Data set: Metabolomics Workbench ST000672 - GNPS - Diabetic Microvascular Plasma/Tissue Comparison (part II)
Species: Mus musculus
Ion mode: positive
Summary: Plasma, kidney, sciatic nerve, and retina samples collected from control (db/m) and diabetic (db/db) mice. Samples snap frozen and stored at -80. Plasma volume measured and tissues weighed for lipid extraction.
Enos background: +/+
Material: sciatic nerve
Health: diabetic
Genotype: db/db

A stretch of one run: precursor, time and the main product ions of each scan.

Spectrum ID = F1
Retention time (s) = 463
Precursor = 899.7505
m/e,Relative intensity
184.0727,0.11
264.2652,0.09
602.5935,0.10
620.6102,0.18
714.6481,1.00
714.6816,0.17
782.6409,0.52
794.6831,0.26
812.6566,0.08
841.6463,0.84
END

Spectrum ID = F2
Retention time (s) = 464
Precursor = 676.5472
m/e,Relative intensity
261.2223,0.03
377.2700,0.07
379.2838,0.30
381.3008,0.12
405.2968,0.08
407.3152,0.02
571.4693,0.09
599.5006,0.15
659.5251,0.13
676.5471,1.00
END

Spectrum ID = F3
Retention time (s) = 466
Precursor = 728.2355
m/e,Relative intensity
265.2534,0.03
292.2941,0.02
339.2886,1.00
390.2769,0.55
462.2986,0.07
548.5503,0.02
587.5403,0.40
710.5264,0.04
710.5627,0.04
726.2335,0.02
END

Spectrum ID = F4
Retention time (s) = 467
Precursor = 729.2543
m/e,Relative intensity
339.2879,1.00
340.2945,0.73
390.2786,0.42
391.2811,0.40
392.2922,0.12
462.3039,0.05
463.3109,0.06
588.5399,0.43
711.5233,0.05
711.5513,0.05
END

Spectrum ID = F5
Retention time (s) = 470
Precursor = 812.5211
m/e,Relative intensity
264.2687,0.13
265.2721,0.12
613.6084,0.06
614.6127,0.14
630.6157,0.08
631.6197,0.18
632.6228,0.42
650.6354,0.09
793.6713,0.09
794.6726,1.00
END

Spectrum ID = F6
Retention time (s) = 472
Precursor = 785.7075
m/e,Relative intensity
264.2697,0.18
265.2729,0.12
575.5950,0.02
586.5908,0.02
587.5955,0.14
589.6100,0.02
604.6015,0.08
605.6058,0.45
623.6156,0.06
767.6565,1.00
END

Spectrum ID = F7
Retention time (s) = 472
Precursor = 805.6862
m/e,Relative intensity
184.0744,0.08
607.6063,0.08
623.6215,0.21
624.6166,0.27
625.6204,0.54
640.6081,0.04
641.6266,0.35
642.6274,0.34
643.6310,1.00
690.6336,0.06
END

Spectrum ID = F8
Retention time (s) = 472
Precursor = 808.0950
m/e,Relative intensity
262.2545,0.33
387.2855,0.31
388.2894,0.27
393.2926,0.29
415.3183,0.30
420.3245,0.32
628.6017,1.00
646.6130,0.47
666.5880,0.29
667.5891,0.34
END

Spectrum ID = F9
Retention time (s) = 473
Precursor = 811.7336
m/e,Relative intensity
264.2690,0.15
265.2725,0.11
601.6107,0.03
612.6064,0.04
613.6097,0.21
615.6250,0.04
630.6172,0.12
631.6196,0.53
649.6312,0.09
793.6706,1.00
END

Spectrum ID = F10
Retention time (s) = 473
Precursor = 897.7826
m/e,Relative intensity
88.1147,0.04
264.2696,0.07
630.6165,0.19
648.6349,0.05
712.6257,0.12
792.6677,0.56
796.6560,0.05
810.6784,0.33
839.6949,0.16
897.7814,1.00
END

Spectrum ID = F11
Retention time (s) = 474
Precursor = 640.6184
m/e,Relative intensity
266.2818,0.03
284.2932,0.04
339.2883,0.24
340.2930,0.43
341.2967,0.30
342.3115,0.04
604.6035,0.04
605.5386,1.00
622.6111,0.52
623.5528,0.08
END

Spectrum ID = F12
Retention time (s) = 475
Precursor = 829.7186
m/e,Relative intensity
184.0730,0.12
631.6171,0.08
632.6273,0.04
648.6264,0.12
649.6292,0.64
650.6380,0.08
666.6376,0.18
667.6398,1.00
811.6819,0.15
812.6912,0.09
END

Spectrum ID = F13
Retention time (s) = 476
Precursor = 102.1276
m/e,Relative intensity
58.0694,0.03
60.0484,0.82
60.0851,0.27
61.0671,0.01
72.0852,0.01
74.0987,0.03
84.0852,0.01
102.1297,1.00
END

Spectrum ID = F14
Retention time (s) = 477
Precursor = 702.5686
m/e,Relative intensity
311.2592,0.18
313.2719,0.39
339.2872,1.00
364.2609,0.39
390.2776,0.21
405.3024,0.54
407.3157,0.49
561.5361,0.29
597.4910,0.54
685.5162,0.28
END

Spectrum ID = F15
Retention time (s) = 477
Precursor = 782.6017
m/e,Relative intensity
184.0720,0.02
388.2646,0.04
390.2754,0.02
391.3197,0.22
392.2926,0.09
393.3345,0.04
395.3520,0.09
419.3535,0.02
641.5864,0.12
782.5997,1.00
END

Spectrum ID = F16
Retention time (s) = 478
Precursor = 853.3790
m/e,Relative intensity
184.0739,0.03
341.1256,0.06
395.2395,0.05
656.6378,0.07
794.5685,0.06
818.6859,0.09
818.7179,0.03
835.6932,0.11
836.6953,0.06
853.3743,1.00
END

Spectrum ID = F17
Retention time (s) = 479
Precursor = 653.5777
m/e,Relative intensity
355.2837,0.50
356.2885,0.57
379.2848,0.68
380.2877,1.00
381.3031,0.17
382.3013,0.23
408.3181,0.16
548.4755,0.38
576.5054,0.90
635.6378,0.13
END

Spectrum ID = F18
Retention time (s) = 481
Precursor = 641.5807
m/e,Relative intensity
339.2872,0.13
340.2912,0.30
341.2951,0.36
342.2992,0.21
343.3101,0.04
604.5277,0.05
605.5392,0.05
606.5421,1.00
624.5514,0.09
641.5795,0.46
END

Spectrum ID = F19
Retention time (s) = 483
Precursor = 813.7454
m/e,Relative intensity
125.0000,0.05
184.0727,1.00
264.2676,0.02
615.6235,0.03
632.6296,0.10
633.6341,0.47
650.6408,0.14
651.6451,0.78
795.6765,0.26
811.0832,0.08
END

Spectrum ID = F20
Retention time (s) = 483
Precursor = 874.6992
m/e,Relative intensity
184.0733,0.10
689.6405,0.66
816.6441,1.00
END

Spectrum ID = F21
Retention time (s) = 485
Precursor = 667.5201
m/e,Relative intensity
252.2690,0.02
264.2684,0.08
265.2724,0.07
282.2827,0.02
548.4672,0.02
619.6161,0.04
631.6172,0.13
632.5601,0.02
649.6302,0.54
667.5226,1.00
END

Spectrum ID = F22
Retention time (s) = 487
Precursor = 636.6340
m/e,Relative intensity
252.2671,0.05
264.2708,0.40
282.2760,0.07
337.2687,0.04
339.2886,0.04
588.6130,0.04
600.6069,0.12
601.5173,0.10
618.6138,1.00
636.6321,0.41
END

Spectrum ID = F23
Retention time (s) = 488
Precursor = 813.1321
m/e,Relative intensity
184.0741,0.39
264.2697,0.42
265.2711,0.12
614.6235,0.14
631.6199,0.09
632.6309,1.00
633.6335,0.09
650.6406,0.57
794.6846,0.97
795.6834,0.14
END

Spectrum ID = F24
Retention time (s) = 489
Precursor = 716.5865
m/e,Relative intensity
261.2249,0.07
325.2715,0.12
339.2882,0.19
419.3152,0.58
421.3320,0.98
575.5088,0.18
587.4252,0.08
597.4870,1.00
681.5275,0.10
699.5563,0.45
END

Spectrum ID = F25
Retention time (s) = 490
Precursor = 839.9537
m/e,Relative intensity
184.0734,0.43
264.2680,0.09
265.2727,0.06
641.6418,0.10
656.5627,0.05
658.6500,0.06
659.6508,0.42
677.6625,0.16
780.5658,0.09
821.7022,1.00
END

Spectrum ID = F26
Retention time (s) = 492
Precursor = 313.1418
m/e,Relative intensity
91.0566,0.57
149.0247,1.00
169.0565,0.02
205.0717,0.03
205.0913,0.23
212.0979,0.03
226.1581,0.02
313.1407,0.47
END

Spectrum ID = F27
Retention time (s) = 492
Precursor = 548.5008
m/e,Relative intensity
107.0498,0.23
149.0594,0.36
163.1115,0.08
167.0730,0.21
205.1252,0.03
219.1776,0.05
419.3530,0.86
475.4142,1.00
531.4737,0.11
548.5001,0.68
END

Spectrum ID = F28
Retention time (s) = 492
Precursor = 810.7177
m/e,Relative intensity
252.2695,0.06
264.2695,0.38
282.2798,0.03
384.3830,0.05
618.6182,0.15
630.6172,1.00
632.6334,0.19
648.6288,0.39
792.6685,0.09
808.0859,0.04
END

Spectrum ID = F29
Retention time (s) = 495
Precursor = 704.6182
m/e,Relative intensity
245.2263,0.02
261.2209,0.05
263.2368,0.04
405.2994,0.24
407.3151,1.00
409.3304,0.28
599.5014,0.89
669.5423,0.04
687.5532,0.33
702.3380,0.02
END

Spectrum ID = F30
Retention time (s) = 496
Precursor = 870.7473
m/e,Relative intensity
59.0639,0.09
184.0735,0.54
185.0763,0.13
264.2687,0.12
614.6210,0.10
632.6317,0.43
650.6425,0.06
794.6835,1.00
812.6938,0.27
867.9337,0.07
END

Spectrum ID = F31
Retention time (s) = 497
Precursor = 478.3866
m/e,Relative intensity
88.1133,1.00
129.0505,0.03
478.3902,0.81
END

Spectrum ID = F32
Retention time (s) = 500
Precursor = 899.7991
m/e,Relative intensity
88.1123,0.04
184.0726,0.05
264.2692,0.05
614.6174,0.04
632.6324,0.15
650.6415,0.03
794.6848,0.47
812.6961,0.23
841.7172,0.28
899.7971,1.00
END

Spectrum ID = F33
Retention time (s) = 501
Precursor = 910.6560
m/e,Relative intensity
432.3450,0.05
492.3708,0.37
504.3650,0.02
552.3965,0.04
612.4216,0.03
850.6456,0.11
850.6809,0.02
852.6472,0.02
875.7260,0.03
910.6644,1.00
END

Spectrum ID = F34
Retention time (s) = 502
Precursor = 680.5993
m/e,Relative intensity
264.2691,0.09
381.2987,0.69
383.3166,0.47
407.3146,0.70
409.3312,0.36
575.4994,1.00
603.5338,0.15
644.6299,0.10
662.6389,0.31
663.4448,0.14
END

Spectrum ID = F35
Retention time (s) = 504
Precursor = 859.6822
m/e,Relative intensity
184.0731,0.07
644.6316,0.10
662.6403,0.14
678.6616,0.04
679.6680,0.09
696.6715,0.06
697.6788,0.12
824.6945,0.55
842.7007,0.37
859.6876,1.00
END

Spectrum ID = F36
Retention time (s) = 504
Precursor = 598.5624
m/e,Relative intensity
71.0878,0.01
137.1327,0.01
149.1303,0.02
313.2740,0.46
314.2798,0.03
339.2918,0.26
342.3064,0.03
563.5383,1.00
580.5328,0.10
581.5474,0.56
END

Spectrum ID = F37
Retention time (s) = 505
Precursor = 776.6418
m/e,Relative intensity
184.0739,0.18
385.2804,0.02
392.2906,0.01
591.5273,0.01
591.5707,0.01
635.5942,0.01
635.6423,0.01
661.6074,0.11
774.1750,0.01
776.6478,1.00
END

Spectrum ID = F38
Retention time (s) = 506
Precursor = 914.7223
m/e,Relative intensity
184.0719,0.07
493.3805,0.02
494.3721,0.02
634.6597,0.01
635.6587,0.06
652.6535,0.04
653.6624,0.14
795.5636,0.02
815.7131,0.14
856.6785,1.00
END

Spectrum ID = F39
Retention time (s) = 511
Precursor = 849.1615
m/e,Relative intensity
184.0740,0.39
185.0759,0.19
186.0786,0.17
504.3406,0.05
661.6262,0.05
663.6172,0.07
831.6854,0.08
844.6762,0.25
845.6814,0.06
849.1618,1.00
END

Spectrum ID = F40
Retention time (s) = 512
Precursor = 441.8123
m/e,Relative intensity
86.0984,0.03
125.0055,0.01
163.0150,0.05
321.2096,1.00
379.2878,0.08
379.3024,0.05
441.8132,0.17
END

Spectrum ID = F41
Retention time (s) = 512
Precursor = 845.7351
m/e,Relative intensity
86.0985,0.03
125.0009,0.10
184.0737,1.00
184.9631,0.04
185.0760,0.36
580.4322,0.03
581.4385,0.05
662.6159,0.03
842.9854,0.24
END

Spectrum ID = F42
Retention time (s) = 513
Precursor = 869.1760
m/e,Relative intensity
184.0732,1.00
684.6039,0.11
685.5969,0.16
807.5839,0.14
809.5898,0.26
844.6745,0.74
845.6791,0.58
866.6598,0.87
867.6615,0.76
869.1724,0.62
END

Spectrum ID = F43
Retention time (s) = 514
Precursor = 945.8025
m/e,Relative intensity
184.0726,0.11
844.6766,1.00
845.6757,0.07
846.6876,0.04
858.7010,0.01
945.7941,0.07
END

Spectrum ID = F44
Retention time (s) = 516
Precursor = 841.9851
m/e,Relative intensity
184.0735,1.00
264.2681,0.07
643.6562,0.06
660.6617,0.06
661.6664,0.33
679.6783,0.21
823.7184,0.61
837.6757,0.05
838.6829,0.08
839.6910,0.07
END

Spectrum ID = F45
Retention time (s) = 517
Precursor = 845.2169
m/e,Relative intensity
86.0980,0.02
125.0003,0.05
184.0732,1.00
185.0760,0.08
580.4314,0.01
841.9756,0.04
842.9788,0.04
END

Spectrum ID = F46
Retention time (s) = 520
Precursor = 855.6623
m/e,Relative intensity
184.0732,0.16
504.3458,0.02
661.6118,0.03
683.5945,0.09
713.6392,0.02
714.6482,0.22
807.5847,0.13
844.6763,1.00
845.6794,0.10
855.6685,0.79
END

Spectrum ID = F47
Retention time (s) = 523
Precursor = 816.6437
m/e,Relative intensity
184.0740,0.33
185.0771,0.04
675.6277,1.00
798.6915,0.01
814.0647,0.02
END

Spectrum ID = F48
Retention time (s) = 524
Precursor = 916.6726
m/e,Relative intensity
184.0732,0.01
711.6223,0.01
733.6081,0.09
857.6017,0.11
858.6930,0.14
881.7467,0.01
916.6742,1.00
END

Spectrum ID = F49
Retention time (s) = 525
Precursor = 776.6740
m/e,Relative intensity
184.0747,0.13
385.2727,0.06
387.2888,0.03
392.2934,0.04
575.5056,0.09
591.5375,0.04
601.5157,0.05
635.5370,0.05
661.6112,1.00
759.5840,0.04
END

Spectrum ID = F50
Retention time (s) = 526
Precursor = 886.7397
m/e,Relative intensity
569.4545,0.05
571.4718,0.09
573.4880,0.10
589.4821,0.12
597.4868,0.06
599.5019,0.12
601.5189,0.06
851.7100,0.92
869.7213,0.05
886.7360,1.00
END

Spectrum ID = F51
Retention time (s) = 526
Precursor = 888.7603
m/e,Relative intensity
573.4875,0.32
575.5021,0.08
591.4955,0.08
599.5024,0.24
601.5151,0.10
703.6590,0.22
830.6631,0.20
853.7216,1.00
871.7358,0.20
888.7542,0.94
END

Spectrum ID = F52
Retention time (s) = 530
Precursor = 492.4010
m/e,Relative intensity
100.1088,0.05
102.1284,1.00
149.0265,0.05
251.0516,0.04
307.1095,0.13
363.1685,0.17
419.2356,0.18
462.3286,0.04
475.2982,0.41
492.4065,0.59
END

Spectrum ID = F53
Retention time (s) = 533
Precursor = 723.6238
m/e,Relative intensity
59.0641,0.07
423.3463,0.15
424.3463,0.20
603.5248,0.03
604.5372,0.23
607.3862,0.03
663.4515,0.08
706.4880,0.02
706.5197,0.02
723.6218,1.00
END

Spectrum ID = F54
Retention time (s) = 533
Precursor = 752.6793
m/e,Relative intensity
59.0623,0.14
88.1136,1.00
361.2711,0.32
392.2937,0.33
523.4641,0.42
549.4781,0.47
551.5179,0.12
589.5526,0.13
611.5360,0.36
709.5056,0.52
END

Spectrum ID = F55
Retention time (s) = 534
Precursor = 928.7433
m/e,Relative intensity
184.0741,0.08
543.3108,0.01
825.5674,0.04
845.6890,0.01
868.6078,0.21
870.6924,1.00
893.7243,0.01
928.7430,0.27
END

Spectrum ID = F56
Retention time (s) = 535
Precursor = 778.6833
m/e,Relative intensity
88.1141,0.16
387.2933,0.09
473.3363,0.08
547.4622,0.09
549.4970,0.13
575.5007,1.00
663.6086,0.15
713.5469,0.06
743.6183,0.26
761.6257,0.06
END

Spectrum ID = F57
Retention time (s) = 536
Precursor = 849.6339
m/e,Relative intensity
184.0710,0.22
575.5082,0.21
576.4980,0.48
602.5095,0.18
662.6174,0.18
689.6411,0.29
789.5540,0.17
814.6951,0.55
832.7041,0.16
849.6380,1.00
END

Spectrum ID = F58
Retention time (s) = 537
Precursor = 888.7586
m/e,Relative intensity
571.4691,0.14
573.4877,0.20
575.5012,0.13
597.4869,0.08
599.5020,0.17
601.5175,0.12
691.6490,0.13
853.7265,1.00
871.7309,0.11
888.7556,0.71
END

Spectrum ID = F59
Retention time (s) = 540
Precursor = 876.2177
m/e,Relative intensity
125.0006,0.04
184.0734,1.00
185.0766,0.30
186.0771,0.22
690.6453,0.09
872.7087,0.21
872.9253,0.04
873.7120,0.12
874.7124,0.03
876.2085,0.07
END

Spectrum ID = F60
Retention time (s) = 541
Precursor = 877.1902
m/e,Relative intensity
184.0733,1.00
185.0770,0.34
186.0784,0.32
841.7161,0.16
858.6906,0.60
859.6934,0.63
872.7082,0.70
873.7112,0.75
874.7216,0.13
877.1913,0.53
END

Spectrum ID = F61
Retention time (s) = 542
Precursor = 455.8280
m/e,Relative intensity
162.9477,0.01
163.0170,0.04
319.1836,0.01
320.2021,0.03
321.2078,1.00
339.2159,0.03
407.3176,0.13
445.2737,0.02
455.8306,0.25
END

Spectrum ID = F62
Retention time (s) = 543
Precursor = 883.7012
m/e,Relative intensity
184.0730,0.11
504.3439,0.02
689.6383,0.02
711.6181,0.09
835.6136,0.13
836.6140,0.01
872.7062,1.00
873.7075,0.16
874.7102,0.02
883.6951,0.24
END

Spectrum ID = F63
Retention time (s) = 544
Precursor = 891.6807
m/e,Relative intensity
504.3432,0.08
573.4862,0.06
574.4879,0.11
575.5004,0.08
576.5031,0.16
590.4525,0.07
602.5172,0.16
856.7427,0.48
874.7526,0.15
891.6789,1.00
END

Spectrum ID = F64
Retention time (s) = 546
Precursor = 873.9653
m/e,Relative intensity
86.0985,0.03
125.0007,0.09
184.0734,1.00
184.9618,0.03
185.0759,0.32
608.4645,0.03
609.4678,0.05
690.6470,0.02
870.9243,0.21
END

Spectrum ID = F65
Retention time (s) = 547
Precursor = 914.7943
m/e,Relative intensity
597.4868,0.14
599.5020,0.11
601.5165,0.33
603.5329,0.06
615.4955,0.22
616.5004,0.05
617.5087,0.22
861.7319,0.04
879.7428,1.00
897.7482,0.09
END

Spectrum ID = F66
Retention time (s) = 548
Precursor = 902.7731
m/e,Relative intensity
184.0730,0.13
575.5009,0.07
585.4832,0.09
601.5172,0.10
603.5305,0.08
629.4746,0.09
717.6718,0.12
844.6740,1.00
867.7351,0.87
885.7136,0.19
END

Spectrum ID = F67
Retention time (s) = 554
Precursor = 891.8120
m/e,Relative intensity
573.4855,0.13
574.4896,0.24
575.5009,0.10
576.5046,0.20
578.5201,0.12
600.5042,0.17
601.5174,0.13
602.5203,0.31
856.7438,1.00
874.7545,0.13
END

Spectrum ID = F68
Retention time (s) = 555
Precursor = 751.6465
m/e,Relative intensity
59.0626,0.48
451.3761,0.35
453.3953,0.40
477.4028,0.35
478.3995,0.46
492.4085,0.35
548.4736,0.39
576.5029,1.00
578.5033,0.50
708.5148,0.35
END

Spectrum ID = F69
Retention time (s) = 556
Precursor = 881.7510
m/e,Relative intensity
184.0726,0.04
599.4996,0.06
603.5328,0.02
822.6077,0.03
846.7557,0.02
863.7465,0.02
864.6751,0.01
872.7061,0.24
873.7120,0.23
881.7525,1.00
END

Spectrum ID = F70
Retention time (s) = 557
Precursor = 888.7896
m/e,Relative intensity
279.2325,0.05
573.4846,0.10
575.5015,0.94
577.5179,0.09
589.4814,0.56
591.4965,0.68
601.5178,0.19
615.4968,1.00
617.5112,0.33
871.7364,0.53
END

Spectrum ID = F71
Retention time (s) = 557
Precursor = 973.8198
m/e,Relative intensity
184.0742,0.06
872.7095,1.00
873.7086,0.04
874.7166,0.03
895.6896,0.01
END

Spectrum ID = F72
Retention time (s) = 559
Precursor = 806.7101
m/e,Relative intensity
184.0743,0.24
533.4272,0.09
549.4874,0.14
551.5059,0.17
575.5024,0.74
577.5156,1.00
603.5391,0.35
691.6501,0.70
771.6514,0.07
789.6489,0.11
END

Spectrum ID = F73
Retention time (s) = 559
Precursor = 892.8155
m/e,Relative intensity
573.4841,0.05
575.5003,1.00
577.5157,0.51
593.5035,0.07
601.5154,0.72
603.5312,0.45
619.5225,0.11
839.7374,0.07
857.7535,0.89
875.7637,0.32
END

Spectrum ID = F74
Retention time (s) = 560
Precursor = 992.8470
m/e,Relative intensity
264.2675,0.09
427.3040,0.03
530.5272,0.05
548.5378,0.17
566.5468,0.04
574.5551,0.03
576.5678,0.03
910.6667,0.01
974.8345,1.00
992.8421,0.75
END

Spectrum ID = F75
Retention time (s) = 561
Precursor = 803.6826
m/e,Relative intensity
59.0647,0.03
184.0728,0.07
340.2888,0.03
367.3785,0.04
413.2689,0.13
506.4171,0.05
662.6169,0.26
688.6281,0.39
786.6293,0.06
803.6811,1.00
END

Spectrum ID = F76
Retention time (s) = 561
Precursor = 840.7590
m/e,Relative intensity
543.4383,0.20
545.4560,0.17
549.4894,0.91
551.5025,1.00
569.4506,0.11
575.4951,0.12
599.4999,0.10
805.7318,0.11
823.6697,0.25
823.7350,0.13
END

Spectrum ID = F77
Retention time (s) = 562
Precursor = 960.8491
m/e,Relative intensity
184.0735,0.07
872.7087,0.12
873.7108,1.00
960.8357,0.27
END

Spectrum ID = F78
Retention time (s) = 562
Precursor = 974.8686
m/e,Relative intensity
100.1137,0.02
184.0736,0.08
872.7070,0.14
873.7101,0.89
887.7270,0.08
974.8618,1.00
END

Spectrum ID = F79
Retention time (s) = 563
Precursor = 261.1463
m/e,Relative intensity
98.9780,1.00
99.9814,0.40
140.0014,0.23
140.0122,0.14
141.0048,0.25
141.0406,0.26
158.9964,0.39
160.0392,0.26
201.0614,0.18
243.1967,0.16
END

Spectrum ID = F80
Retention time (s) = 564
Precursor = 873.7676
m/e,Relative intensity
125.0006,0.08
184.0734,1.00
185.0760,0.35
609.4662,0.05
870.9209,0.22
END

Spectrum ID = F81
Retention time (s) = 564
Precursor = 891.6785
m/e,Relative intensity
575.5031,0.42
576.5043,0.78
591.4954,0.49
592.4971,0.90
596.4741,0.68
604.5357,0.40
617.5118,0.47
618.5137,1.00
856.7357,0.46
874.7313,0.78
END

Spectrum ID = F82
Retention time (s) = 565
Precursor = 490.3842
m/e,Relative intensity
55.0577,0.01
83.0877,0.10
100.1139,1.00
149.0159,0.03
149.0239,0.02
189.1649,0.03
360.2220,0.03
391.2847,0.07
END

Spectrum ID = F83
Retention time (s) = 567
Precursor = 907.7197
m/e,Relative intensity
575.5032,0.12
576.5054,0.25
578.5225,0.12
590.5203,0.19
604.5359,0.17
608.4971,0.15
616.5377,0.18
634.5115,0.21
872.7800,0.47
890.6894,1.00
END

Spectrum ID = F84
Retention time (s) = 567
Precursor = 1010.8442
m/e,Relative intensity
264.2697,0.06
574.5546,0.10
592.5648,0.11
602.5867,0.06
620.5960,0.05
710.5917,0.04
711.5957,0.09
992.8458,1.00
993.8495,0.06
1010.8467,0.71
END

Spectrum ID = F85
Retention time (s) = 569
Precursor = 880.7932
m/e,Relative intensity
551.4987,0.55
563.4982,0.57
575.5036,0.31
577.5159,0.91
589.5153,1.00
591.5289,0.43
607.4929,0.28
845.7527,0.47
863.6702,0.53
863.7597,0.28
END

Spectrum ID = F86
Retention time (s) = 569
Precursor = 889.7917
m/e,Relative intensity
184.0732,0.30
576.5052,0.46
577.5176,0.43
578.5197,0.79
589.4828,0.25
590.4854,0.43
615.4957,0.42
616.5015,1.00
854.7282,0.69
872.7388,0.65
END

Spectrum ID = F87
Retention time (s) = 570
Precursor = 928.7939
m/e,Relative intensity
184.0723,0.09
601.5159,0.15
603.5234,0.11
629.5104,0.23
631.5233,0.18
655.4980,0.14
846.6683,0.12
870.6939,1.00
911.7457,0.34
911.7740,0.11
END

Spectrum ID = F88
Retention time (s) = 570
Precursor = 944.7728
m/e,Relative intensity
184.0728,0.07
599.5005,0.05
601.5156,0.03
603.5280,0.03
627.5311,0.04
629.5469,0.04
645.5393,0.02
886.7203,1.00
909.7781,0.26
927.7943,0.04
END

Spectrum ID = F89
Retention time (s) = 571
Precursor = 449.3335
m/e,Relative intensity
59.0636,0.50
321.1996,0.07
366.2038,0.01
449.3385,1.00
END

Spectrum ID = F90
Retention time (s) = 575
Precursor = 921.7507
m/e,Relative intensity
601.5171,0.02
602.5200,0.03
603.5329,0.14
604.5364,0.27
605.5458,0.02
606.5530,0.03
639.4948,0.01
886.7899,0.14
904.7933,0.08
921.7427,1.00
END

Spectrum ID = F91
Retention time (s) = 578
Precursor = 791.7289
m/e,Relative intensity
493.4248,0.28
494.4274,0.47
496.4435,0.33
517.4239,0.36
518.4274,0.68
520.4432,0.28
546.4586,0.37
574.4902,0.50
575.5013,0.35
576.5052,1.00
END

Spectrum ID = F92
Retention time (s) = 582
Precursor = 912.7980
m/e,Relative intensity
88.1143,0.36
184.0746,0.02
599.5041,0.02
601.5175,0.06
603.5316,0.01
615.4922,0.01
771.7181,0.01
895.7264,0.10
909.8754,0.01
912.7944,1.00
END

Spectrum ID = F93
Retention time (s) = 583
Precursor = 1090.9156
m/e,Relative intensity
264.2687,0.03
427.3058,0.02
616.6009,0.02
628.6024,0.13
630.6168,0.02
646.6105,0.14
648.6254,0.02
664.6225,0.02
1072.9086,1.00
1090.9144,0.63
END

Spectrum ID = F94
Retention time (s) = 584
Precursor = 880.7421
m/e,Relative intensity
547.4706,0.04
583.4697,0.13
585.4851,0.13
587.4988,0.06
595.4698,0.06
597.4855,0.10
599.4993,0.06
609.4860,0.02
863.7069,0.21
880.7335,1.00
END

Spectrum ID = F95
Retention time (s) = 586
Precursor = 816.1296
m/e,Relative intensity
184.0727,1.00
517.4214,0.25
519.4403,0.40
543.4356,0.77
545.4548,0.28
549.4846,0.93
551.4999,0.23
575.4983,0.79
577.5165,0.37
799.6749,0.31
END

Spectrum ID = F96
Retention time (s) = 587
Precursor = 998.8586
m/e,Relative intensity
313.2737,0.10
391.2841,0.03
401.2902,0.04
427.3045,0.12
535.5082,0.04
537.5211,0.13
555.5366,0.08
563.5408,0.09
581.5627,0.04
998.8574,1.00
END

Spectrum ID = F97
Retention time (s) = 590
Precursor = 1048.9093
m/e,Relative intensity
264.2681,0.07
427.3031,0.02
586.5887,0.05
604.6005,0.12
612.6063,0.02
622.6093,0.02
630.6155,0.06
632.6313,0.02
1030.8948,1.00
1048.9045,0.53
END

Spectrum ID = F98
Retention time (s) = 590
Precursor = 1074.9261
m/e,Relative intensity
264.2680,0.08
427.3041,0.04
600.6049,0.01
612.6056,0.09
614.6208,0.02
628.5988,0.02
630.6154,0.25
648.6261,0.05
1056.9091,1.00
1074.9189,0.52
END

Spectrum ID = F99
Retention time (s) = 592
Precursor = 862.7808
m/e,Relative intensity
88.1136,0.23
551.5015,0.05
575.5029,0.07
577.5181,0.18
589.4783,0.02
603.5334,0.14
605.5479,0.05
761.5883,0.02
845.7144,0.07
862.7754,1.00
END

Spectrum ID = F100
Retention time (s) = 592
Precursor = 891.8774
m/e,Relative intensity
88.1138,1.00
89.1171,0.25
577.5128,0.47
578.5178,0.97
591.4958,0.17
592.4990,0.23
604.5316,0.29
617.5092,0.27
618.5128,0.63
874.7548,0.52
END

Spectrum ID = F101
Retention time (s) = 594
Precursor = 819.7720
m/e,Relative intensity
521.4556,0.50
522.4584,0.76
524.4748,0.43
545.4561,0.45
546.4590,0.76
547.4706,0.52
548.4737,0.86
573.4866,0.55
574.4894,1.00
576.5048,0.41
END

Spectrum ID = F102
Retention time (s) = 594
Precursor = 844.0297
m/e,Relative intensity
545.4544,0.15
547.4701,0.91
570.4587,0.14
573.4847,1.00
575.4998,0.14
576.5048,0.18
577.5179,0.15
578.5215,0.32
599.5031,0.36
827.7047,0.31
END

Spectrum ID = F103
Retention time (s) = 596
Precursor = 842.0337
m/e,Relative intensity
88.1135,0.04
184.0739,1.00
545.4404,0.04
547.4712,0.18
571.4724,0.44
599.4959,0.26
657.6442,0.08
768.7319,0.04
806.7504,0.13
823.7281,0.04
END

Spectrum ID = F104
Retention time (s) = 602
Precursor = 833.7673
m/e,Relative intensity
535.4692,0.43
536.4747,0.76
559.4700,0.42
560.4745,0.88
561.4866,0.40
562.4894,0.86
573.4860,0.48
574.4896,1.00
575.5012,0.47
576.5050,1.00
END

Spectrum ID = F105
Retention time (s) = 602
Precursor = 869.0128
m/e,Relative intensity
523.4549,0.27
523.4767,0.27
547.4689,0.47
549.4851,0.62
571.4543,0.31
573.4850,1.00
575.5013,0.78
595.4774,0.36
601.5175,0.46
851.7126,0.33
END

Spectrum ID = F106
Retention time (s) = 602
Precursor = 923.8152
m/e,Relative intensity
576.5045,0.16
598.4889,0.16
599.5005,0.27
600.5051,0.47
602.5198,0.19
624.5046,0.19
625.5165,0.47
626.5209,0.91
628.5350,0.22
906.7581,1.00
END

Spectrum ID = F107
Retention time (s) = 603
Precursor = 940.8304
m/e,Relative intensity
88.1140,0.23
100.1126,0.01
923.7595,0.11
937.8223,0.01
940.8257,1.00
END

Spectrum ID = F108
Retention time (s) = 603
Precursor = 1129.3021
m/e,Relative intensity
281.0493,0.03
355.0652,0.05
356.0697,0.03
429.0850,0.06
430.0883,0.03
504.1063,0.02
1058.9359,0.07
1110.9604,0.15
1112.2900,0.02
1129.3159,1.00
END

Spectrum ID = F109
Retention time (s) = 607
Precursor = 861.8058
m/e,Relative intensity
561.4868,0.43
562.4868,0.93
563.5004,0.57
564.5044,1.00
575.4973,0.46
576.5053,0.88
588.5020,0.54
590.5177,0.54
602.5162,0.68
844.7398,0.41
END

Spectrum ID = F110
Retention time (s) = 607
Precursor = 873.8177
m/e,Relative intensity
573.4836,0.65
574.4874,0.82
575.4984,0.75
576.5018,1.00
599.4999,0.37
600.5029,0.57
601.5145,0.64
602.5176,0.90
838.7327,0.14
856.7406,0.85
END

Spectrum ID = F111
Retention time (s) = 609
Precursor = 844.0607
m/e,Relative intensity
125.0046,0.02
184.0740,1.00
547.5033,0.02
572.4612,0.02
573.4761,0.02
573.4915,0.07
574.4790,0.02
587.4897,0.04
601.5251,0.10
659.5736,0.18
END

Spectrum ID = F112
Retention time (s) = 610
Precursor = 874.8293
m/e,Relative intensity
574.4875,0.46
575.4954,0.82
576.5019,0.96
577.5056,1.00
599.4996,0.31
600.5024,0.78
601.5064,0.92
602.5183,0.33
603.5226,0.44
857.7433,0.97
END

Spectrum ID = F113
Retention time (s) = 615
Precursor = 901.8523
m/e,Relative intensity
599.4993,0.06
600.5046,0.15
601.5153,0.76
602.5197,1.00
603.5295,0.54
604.5337,0.71
605.5412,0.07
606.5438,0.06
866.7609,0.07
884.7716,0.50
END

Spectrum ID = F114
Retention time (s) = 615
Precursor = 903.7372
m/e,Relative intensity
601.5145,0.03
602.5206,0.08
603.5257,0.14
604.5295,0.14
605.5391,0.07
606.5441,0.05
621.4865,0.01
623.5015,0.01
886.7745,0.07
903.7469,1.00
END

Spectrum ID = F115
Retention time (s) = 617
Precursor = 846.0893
m/e,Relative intensity
184.0739,0.92
185.0796,0.17
523.4679,0.47
548.4798,0.13
549.4846,1.00
551.5004,0.69
573.4893,0.35
575.4919,0.13
577.5120,0.56
661.5887,0.23
END

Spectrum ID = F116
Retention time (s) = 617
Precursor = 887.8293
m/e,Relative intensity
587.5015,0.34
588.5059,0.62
589.5181,0.53
590.5209,1.00
592.5359,0.11
599.5016,0.22
600.5062,0.47
601.5172,0.27
602.5214,0.55
870.7601,0.50
END

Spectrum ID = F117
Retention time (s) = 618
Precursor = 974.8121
m/e,Relative intensity
116.1437,0.07
629.5489,0.15
647.4995,0.02
675.5300,0.03
677.5388,0.02
873.7045,0.15
887.7213,0.05
957.7632,0.02
957.7986,0.04
974.8091,1.00
END

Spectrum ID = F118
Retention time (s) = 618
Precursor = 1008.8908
m/e,Relative intensity
102.1284,0.19
1008.8900,1.00
END
